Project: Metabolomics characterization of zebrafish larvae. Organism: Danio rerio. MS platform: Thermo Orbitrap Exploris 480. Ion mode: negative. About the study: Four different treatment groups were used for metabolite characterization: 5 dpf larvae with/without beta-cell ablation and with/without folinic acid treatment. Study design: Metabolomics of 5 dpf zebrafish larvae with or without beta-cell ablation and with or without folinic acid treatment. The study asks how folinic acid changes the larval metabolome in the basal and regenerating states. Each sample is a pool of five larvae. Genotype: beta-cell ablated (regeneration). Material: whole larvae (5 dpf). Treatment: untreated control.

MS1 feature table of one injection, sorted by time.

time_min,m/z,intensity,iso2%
6.17,172.958,1.7e5,-
6.17,254.991,1.2e5,-
6.17,334.133,9.9e4,-
6.17,359.125,9.0e4,-
6.17,231.088,7.7e4,-
6.17,132.868,6.4e4,-
6.17,231.124,6.3e4,-
6.18,168.060,5.3e5,-
6.18,537.234,3.7e5,-
6.18,539.250,2.0e5,-
6.18,209.104,1.1e5,-
6.18,100.934,9.7e4,-
6.18,237.044,8.9e4,-
6.18,211.109,8.4e4,-
6.18,392.120,7.2e4,-
6.19,318.029,6.1e5,-
6.19,134.895,4.5e5,-
6.19,264.107,4.0e5,-
6.19,281.099,2.6e5,-
6.19,404.138,2.5e5,-
6.19,446.238,2.2e5,-
6.19,353.162,2.2e5,-
6.19,244.100,2.1e5,-
6.19,286.091,2.0e5,-
6.19,136.892,1.7e5,-
6.19,201.088,1.6e5,-
6.19,241.999,1.5e5,-
6.19,457.269,1.5e5,-
6.19,266.104,1.4e5,-
6.19,321.109,1.4e5,-
6.19,364.118,1.2e5,-
6.19,230.135,1.1e5,-
6.19,316.121,1.0e5,-
6.19,266.009,1.0e5,-
6.19,322.077,1.0e5,-
6.19,333.634,9.5e4,-
6.19,410.131,8.7e4,-
6.19,707.331,8.0e4,-
6.19,436.146,7.9e4,-
6.19,291.126,7.7e4,-
6.19,352.154,7.5e4,-
6.19,92.048,7.3e4,-
6.20,215.997,4.0e5,-
6.20,226.124,3.3e5,-
6.20,88.040,3.0e5,-
6.20,212.023,3.0e5,-
6.20,200.986,2.4e5,-
6.20,219.101,2.0e5,-
6.20,146.082,1.8e5,-
6.20,180.082,1.5e5,-
6.20,328.056,1.5e5,-
6.20,328.151,1.4e5,-
6.20,445.136,8.0e4,-
6.20,300.107,7.7e4,-
6.20,199.098,7.2e4,-
6.20,339.167,6.6e4,-
6.20,202.091,6.4e4,-
6.21,565.200,5.4e5,-
6.21,152.996,4.5e5,-
6.21,154.044,3.8e5,-
6.21,205.035,3.5e5,-
6.21,284.125,3.5e5,-
6.21,341.037,3.5e5,-
6.21,207.087,3.5e5,-
6.21,295.140,2.6e5,-
6.21,221.067,2.5e5,-
6.21,251.114,2.2e5,-
6.21,379.173,2.0e5,-
6.21,236.035,1.9e5,-
6.21,237.055,1.8e5,-
6.21,260.096,1.7e5,-
6.21,196.029,1.5e5,-
6.21,276.091,1.4e5,-
6.21,575.227,1.3e5,-
6.21,215.056,1.2e5,-
6.21,302.996,1.1e5,-
6.21,300.040,1.1e5,-
6.21,311.089,9.9e4,-
6.21,266.070,9.7e4,-
6.21,170.991,7.6e4,-
6.21,186.114,7.5e4,-
6.21,232.065,7.2e4,-
6.21,185.023,6.1e4,-
6.21,217.072,6.0e4,-
6.22,403.162,4.9e5,-
6.22,446.014,4.3e5,-
6.22,145.014,4.1e5,-
6.22,163.061,3.8e5,-
6.22,191.020,3.4e5,-
6.22,328.045,3.3e5,-
6.22,287.125,3.3e5,-
6.22,147.030,3.3e5,-
6.22,282.085,3.2e5,-
6.22,198.034,3.1e5,-
6.22,278.070,3.0e5,-
6.22,169.081,2.9e5,-
6.22,342.060,2.7e5,-
6.22,174.077,2.5e5,-
6.22,202.074,2.5e5,-
6.22,167.079,2.4e5,-
6.22,538.116,2.4e5,-
6.22,362.084,2.3e5,-
6.22,214.029,2.3e5,-
6.22,316.043,2.2e5,-
6.22,627.375,2.1e5,-
6.22,156.006,1.9e5,-
6.22,305.018,1.8e5,-
6.22,77.015,1.6e5,-
6.22,130.051,1.5e5,-
6.22,231.099,1.5e5,-
6.22,185.082,1.3e5,-
6.22,150.994,1.3e5,-
6.22,314.056,1.3e5,-
6.22,532.125,1.0e5,-
6.22,301.056,1.0e5,-
6.22,414.076,9.6e4,-
6.22,626.362,9.1e4,-
6.22,288.098,8.8e4,-
6.22,175.098,8.6e4,-
6.22,223.028,8.4e4,-
6.22,414.138,7.8e4,-
6.22,159.066,7.3e4,-
6.22,261.109,6.9e4,-
6.22,248.115,6.6e4,-
6.22,254.034,6.5e4,-
6.22,493.146,6.3e4,-
6.22,149.046,6.2e4,-
6.22,175.061,6.1e4,-
6.22,143.035,6.1e4,-
6.23,102.020,6.5e5,-
6.23,137.036,5.3e5,-
6.23,529.129,5.1e5,-
6.23,215.104,4.5e5,-
6.23,538.202,4.3e5,-
6.23,75.009,4.2e5,-
6.23,171.030,3.6e5,-
6.23,216.999,3.5e5,-
6.23,154.966,3.4e5,-
6.23,165.005,3.3e5,-
6.23,305.045,3.1e5,-
6.23,96.020,2.9e5,-
6.23,290.034,2.8e5,-
6.23,211.001,2.5e5,-
6.23,455.131,2.2e5,-
6.23,702.259,2.2e5,-
6.23,187.073,2.1e5,-
6.23,209.012,2.1e5,-
6.23,159.030,1.8e5,-
6.23,293.081,1.7e5,-
6.23,267.074,1.5e5,-
6.23,316.069,1.3e5,-
6.23,551.111,1.2e5,-
6.23,752.200,1.1e5,-
6.23,550.116,1.0e5,-
6.23,320.099,9.2e4,-
6.23,385.070,9.1e4,-
6.23,302.136,8.6e4,-
6.23,74.025,8.3e4,-
6.23,250.019,7.8e4,-
6.23,180.981,7.3e4,-
6.23,199.011,7.1e4,-
6.23,180.067,7.0e4,-
6.23,364.089,6.5e4,-
6.23,106.986,6.0e4,-
6.23,250.075,6.0e4,-
6.25,183.029,6.6e5,-
6.25,111.009,3.9e5,-
6.25,116.035,3.6e5,-
6.25,387.053,2.6e5,-
6.25,365.071,2.6e5,-
6.25,300.193,2.5e5,-
6.25,544.128,2.2e5,-
6.25,216.018,1.8e5,-
6.25,391.139,1.6e5,-
6.25,625.359,1.4e5,-
6.25,446.097,1.4e5,-
6.25,153.086,1.3e5,-
6.25,142.051,1.3e5,-
6.25,588.143,1.2e5,-
6.25,144.067,1.2e5,-
6.25,171.066,1.1e5,-
6.25,171.041,1.1e5,-
6.25,169.014,1.0e5,-
6.25,176.056,9.9e4,-
6.25,96.960,7.9e4,-
6.25,190.055,7.9e4,-
6.25,482.254,7.4e4,-
6.25,154.062,7.2e4,-
6.26,217.083,4.2e5,-
6.26,85.030,4.1e5,-
6.26,179.056,3.1e5,-
6.26,297.090,2.2e5,-
6.26,247.112,2.1e5,-
6.26,194.049,2.1e5,-
6.26,199.073,2.0e5,-
6.26,192.052,1.8e5,-
6.26,340.224,1.7e5,-
6.26,167.061,1.7e5,-
6.26,178.026,1.6e5,-
6.26,134.036,1.5e5,-
6.26,225.088,1.4e5,-
6.26,265.120,1.1e5,-
6.26,138.020,1.1e5,-
6.26,196.073,1.0e5,-
6.26,166.013,1.0e5,-
6.26,189.040,9.9e4,-
6.26,414.236,9.9e4,-
6.26,242.078,7.3e4,-
6.26,236.060,7.1e4,-
6.26,151.056,7.0e4,-
6.26,223.082,6.8e4,-
6.26,340.054,6.7e4,-
6.26,144.030,6.2e4,-
6.26,304.139,6.1e4,-
6.26,318.062,6.0e4,-
6.27,152.060,6.9e5,-
6.27,259.013,4.0e5,-
6.27,261.028,2.6e5,-
6.27,221.093,2.5e5,-
6.27,266.115,1.4e5,-
6.27,163.025,1.4e5,-
6.27,330.203,1.3e5,-
6.27,283.068,9.7e4,-
6.27,302.212,7.4e4,-
6.27,371.230,6.8e4,-
6.27,342.119,6.7e4,-
6.27,121.016,6.3e4,-
6.27,157.025,6.2e4,-
6.27,314.209,6.1e4,-
6.28,343.123,3.7e5,-
6.28,317.126,3.1e5,-
6.28,279.135,3.1e5,-
6.28,199.038,2.9e5,-
6.28,251.104,2.6e5,-
6.28,250.058,1.9e5,-
6.28,474.236,1.4e5,-
6.28,255.020,1.3e5,-
6.28,429.091,1.0e5,-
6.28,350.109,8.0e4,-
6.28,245.971,7.6e4,-
6.28,185.003,7.2e4,-
6.28,333.057,7.0e4,-
6.28,261.125,7.0e4,-
6.28,748.929,6.7e4,-
6.29,286.177,1.1e5,-
6.29,481.247,9.2e4,-
6.30,720.897,5.1e5,-
6.30,215.140,4.0e5,-
6.30,227.961,3.5e5,-
6.30,180.053,2.6e5,-
6.30,385.246,2.6e5,-
6.30,257.078,2.1e5,-
6.30,134.049,1.8e5,-
6.30,292.130,1.7e5,-
6.30,316.188,1.2e5,-
6.30,195.061,1.0e5,-
6.30,279.060,8.7e4,-
6.30,227.168,8.5e4,-
6.30,326.209,8.1e4,-
6.30,734.913,7.8e4,-
6.31,242.034,6.7e5,-
6.31,272.057,1.8e5,-
6.31,96.970,1.7e5,-
6.31,728.895,1.5e5,-
6.31,320.062,1.3e5,-
6.31,256.109,9.2e4,-
6.31,177.050,8.4e4,-
6.31,108.029,8.1e4,-
6.31,302.052,6.4e4,-
6.32,210.104,1.7e5,-
6.32,200.024,1.1e5,-
6.32,290.115,1.1e5,-
6.32,160.043,1.0e5,-
6.32,388.091,8.8e4,-
6.32,253.110,7.6e4,-
6.32,534.147,6.2e4,-
6.34,272.162,6.9e5,-
6.34,203.056,6.1e5,-
6.34,373.078,4.4e5,-
6.34,405.104,4.3e5,-
6.34,287.052,1.7e5,-
6.34,308.138,1.4e5,-
6.34,229.083,1.2e5,-
6.34,168.041,6.0e4,-
6.35,387.134,3.7e5,-
6.35,252.074,3.4e5,-
6.35,247.094,3.2e5,29
6.35,304.034,1.0e5,-
6.35,288.156,6.3e4,-
6.36,441.080,3.9e5,-
6.36,161.046,3.2e5,-
6.36,206.094,1.8e5,-
6.36,136.892,1.4e5,-
6.36,401.183,1.2e5,-
6.36,278.115,9.0e4,-
6.36,341.054,8.2e4,-
6.36,307.049,6.8e4,-
6.37,119.026,4.3e5,-
6.37,134.895,4.1e5,-
6.37,116.929,3.7e5,-
6.37,305.081,2.7e5,-
6.37,339.075,1.8e5,-
6.37,189.020,1.7e5,-
6.37,240.993,1.4e5,-
6.37,887.450,1.1e5,-
6.37,271.023,1.0e5,-
6.37,344.040,9.7e4,-
6.37,527.144,9.1e4,-
6.37,281.114,6.7e4,-
6.38,260.104,7.0e5,-
6.38,265.055,6.4e5,-
6.38,325.060,2.5e5,-
6.38,443.077,1.6e5,-
6.38,264.051,9.6e4,-
6.38,406.107,8.5e4,-
6.39,93.009,6.6e5,-
6.39,75.036,8.0e4,-
6.39,311.089,6.7e4,-
6.40,103.022,4.1e5,-
6.40,124.002,1.5e5,-
6.40,235.109,8.2e4,-
6.40,73.030,8.1e4,-
6.40,287.037,6.2e4,-
6.41,283.068,1.3e5,-
6.41,178.991,9.6e4,-
6.41,442.084,7.2e4,-
6.41,502.157,6.0e4,-
6.43,231.135,4.8e5,-
6.43,203.036,6.4e4,-
6.43,202.091,6.3e4,-
6.44,201.125,4.5e5,-
6.44,221.958,1.4e5,-
6.44,223.002,1.2e5,-
6.44,261.041,6.3e4,-
6.44,219.955,6.2e4,-
6.44,121.000,6.1e4,-
6.45,203.067,4.3e5,-
6.45,280.085,2.4e5,-
6.45,319.097,1.2e5,-
6.45,173.057,9.5e4,-
6.45,304.138,6.5e4,-
6.46,250.058,6.4e5,-
6.46,223.028,1.3e5,-
6.47,88.004,3.3e5,-
6.47,134.865,9.2e4,-
6.47,389.114,8.7e4,-
6.48,196.090,2.2e5,-
6.48,271.087,1.4e5,-
6.48,132.868,1.2e5,-
6.48,303.050,6.8e4,-
6.49,276.078,6.6e5,-
6.49,187.072,4.8e5,-
6.49,281.095,3.4e5,-
6.49,300.135,2.4e5,-
6.49,244.130,1.2e5,-
6.51,115.004,1.9e5,-
6.51,123.902,1.7e5,-
6.51,125.900,8.3e4,-
6.52,313.060,6.2e5,-
6.52,274.950,1.3e5,-
6.52,275.075,7.7e4,-
6.52,202.066,6.2e4,-
6.53,254.015,1.7e5,-
6.53,218.030,9.9e4,-
6.53,236.005,7.6e4,-
6.54,174.017,5.4e5,-
6.54,142.999,3.3e5,-
6.54,271.106,1.9e5,-
6.55,290.945,3.2e5,-
6.55,226.012,2.1e5,-
6.55,295.049,2.0e5,-
6.55,151.040,1.8e5,-
6.55,376.122,1.4e5,-
6.55,196.048,6.3e4,-
6.55,228.009,6.1e4,-
6.55,312.076,6.0e4,-
6.56,93.009,4.5e5,-
6.56,133.016,2.8e5,-
6.56,160.044,1.4e5,-
6.56,217.119,1.2e5,-
6.57,258.071,1.1e5,-
6.58,89.024,6.0e5,-
6.58,387.113,4.0e5,-
6.60,355.162,2.1e5,-
6.62,210.088,2.9e5,-
6.62,233.093,1.0e5,-
6.63,88.004,4.1e5,-
6.63,152.124,1.1e5,-
6.64,188.972,9.5e4,-
6.64,304.034,8.0e4,-
6.64,400.115,7.7e4,-
6.64,159.030,6.4e4,-
6.65,273.109,3.5e5,-
6.65,139.026,3.5e5,-
6.65,357.082,1.8e5,-
6.65,271.070,1.3e5,-
6.65,154.026,1.1e5,-
6.65,358.119,1.0e5,-
6.65,183.029,1.0e5,-
6.65,407.172,8.9e4,-
